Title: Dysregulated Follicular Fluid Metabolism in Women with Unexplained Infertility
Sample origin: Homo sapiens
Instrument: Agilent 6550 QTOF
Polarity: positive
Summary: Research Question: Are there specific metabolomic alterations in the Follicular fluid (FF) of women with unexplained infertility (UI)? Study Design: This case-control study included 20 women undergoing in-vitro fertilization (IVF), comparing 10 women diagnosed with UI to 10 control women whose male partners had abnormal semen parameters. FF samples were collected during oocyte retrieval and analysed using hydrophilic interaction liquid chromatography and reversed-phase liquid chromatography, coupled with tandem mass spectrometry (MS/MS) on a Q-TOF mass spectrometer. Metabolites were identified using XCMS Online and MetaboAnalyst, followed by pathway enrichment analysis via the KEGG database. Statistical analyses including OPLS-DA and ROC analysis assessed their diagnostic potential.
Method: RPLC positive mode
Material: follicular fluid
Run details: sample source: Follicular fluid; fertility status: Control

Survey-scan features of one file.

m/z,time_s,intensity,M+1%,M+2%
240.081,1115,7.6e2,-,-
221.150,1115,4.7e2,-,-
343.963,1115,3.7e2,-,-
141.050,1116,1.9e3,-,-
165.052,1116,1.0e3,-,-
282.079,1116,4.7e2,-,-
175.143,1116,4.6e2,-,-
231.028,1116,4.4e2,-,-
252.797,1116,3.1e2,-,-
146.948,1116,3.0e2,-,-
142.047,1120,1.4e3,-,-
180.018,1120,1.0e3,-,-
158.015,1120,8.4e2,-,-
169.082,1120,7.8e2,-,-
195.004,1120,6.2e2,-,-
194.007,1120,5.7e2,-,-
157.973,1120,5.2e2,-,-
167.140,1120,4.6e2,-,-
166.048,1120,4.4e2,-,-
238.060,1120,3.7e2,-,-
199.083,1123,9.7e2,-,-
192.927,1123,8.4e2,-,-
153.062,1123,7.9e2,-,-
101.992,1123,7.6e2,-,-
277.971,1123,6.2e2,-,-
148.094,1123,4.9e2,-,-
187.142,1123,4.6e2,-,-
332.934,1123,4.0e2,-,-
294.963,1123,3.4e2,-,-
105.033,1123,3.2e2,-,-
225.146,1123,3.2e2,-,-
100.080,1124,6.1e3,-,-
239.028,1124,1.5e3,-,-
200.998,1124,1.0e3,-,-
252.898,1124,1.0e3,-,-
132.900,1124,8.0e2,-,-
128.961,1124,6.4e2,-,-
175.993,1124,5.8e2,-,-
181.984,1124,5.2e2,-,-
119.893,1124,5.0e2,-,-
